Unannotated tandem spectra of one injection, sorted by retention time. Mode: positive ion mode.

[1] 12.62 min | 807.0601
top, 70-100%: m/z 525.3505,175.1349
high, 30-70%: m/z 751.4903,699.4714,467.3069,409.2719,373.2371,244.1600,233.1755,117.0910

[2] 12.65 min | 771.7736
top, 70-100%: m/z 771.7775
mid, 10-30%: m/z 525.3516
low, 0-10%: m/z 770.0215,769.5184,699.4807,612.9129,562.3815,533.3349,380.2444,166.1274

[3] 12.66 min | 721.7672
top, 70-100%: m/z 583.3954,554.3779,525.3480,496.8329,496.3281,467.3086,409.2661
high, 30-70%: m/z 612.4146,438.2889,380.2456

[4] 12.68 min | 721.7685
top, 70-100%: m/z 496.3323,438.2906,409.2706,380.2439
high, 30-70%: m/z 641.4354,583.3962,554.3712,525.3532,467.3058,415.9396

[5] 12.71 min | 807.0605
top, 70-100%: m/z 664.4357,641.4313,554.3679,99.0796
high, 30-70%: m/z 461.2920,438.2892,175.1304,157.1229,117.0904,108.0844

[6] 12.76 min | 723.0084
top, 70-100%: m/z 612.4163,583.3965,525.3511,496.3247,438.2831
high, 30-70%: m/z 554.3714,525.8550,467.3109,447.2909,409.2684

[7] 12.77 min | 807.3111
top, 70-100%: m/z 780.5239,641.9319,612.4108,583.3865,554.8784,496.3350,467.3014,431.2780,186.1234,157.1214

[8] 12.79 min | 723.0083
top, 70-100%: m/z 670.4573,641.4356,583.3915,554.3679,525.3515,496.3265,467.3081,438.2887,409.2660
high, 30-70%: m/z 380.2449

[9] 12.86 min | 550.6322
top, 70-100%: m/z 550.6269

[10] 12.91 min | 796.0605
top, 70-100%: m/z 497.3297,117.0929
high, 30-70%: m/z 793.8838,793.5408,700.4696,612.9138,612.4001,554.8718,475.3022,307.2613

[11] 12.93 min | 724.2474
top, 70-100%: m/z 724.2468
mid, 10-30%: m/z 525.3526
low, 0-10%: m/z 583.3942,554.8763,554.3721,496.3289,467.3068,438.2855,435.2847,409.2645

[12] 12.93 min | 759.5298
top, 70-100%: m/z 117.0918
high, 30-70%: m/z 670.4589,656.4397,627.4214,583.8931,569.3938,482.3113,438.2937,424.2760,409.2664

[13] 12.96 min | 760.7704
top, 70-100%: m/z 760.7707
low, 0-10%: m/z 724.5023,627.4132,607.4020,569.3732,467.3070,445.2901,438.2887,409.2657,117.0938

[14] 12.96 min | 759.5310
top, 70-100%: m/z 598.4025,583.3986,554.3717,467.3106,424.2687,117.0897,99.0794
high, 30-70%: m/z 757.5152,709.4639,612.4153

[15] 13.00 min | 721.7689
top, 70-100%: m/z 583.3932,554.3732,525.3458,496.3272,380.2503
high, 30-70%: m/z 612.4115,467.3104,438.2912,409.2690,351.2224

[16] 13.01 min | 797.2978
top, 70-100%: m/z 797.2952
mid, 10-30%: m/z 795.5513,496.3282
low, 0-10%: m/z 795.2847,795.0280,761.0106,760.7655,389.2501,307.2631,117.0905

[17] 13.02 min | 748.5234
top, 70-100%: m/z 746.0118,745.5081,745.3047,402.2591,186.1266,117.0919
high, 30-70%: m/z 605.4011,547.3625,489.3233,467.8089

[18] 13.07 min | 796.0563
top, 70-100%: m/z 793.7946,642.4340,583.3890,555.3635,497.3114,474.6544,233.1741,186.1270,175.1337
high, 30-70%: m/z 496.8283

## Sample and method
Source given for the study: food metagenome
MS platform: maXis
Method: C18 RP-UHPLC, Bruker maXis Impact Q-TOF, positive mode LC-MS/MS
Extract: ethanol
Material: food and beverage
Dataset: Global Foodomics dataset 3500
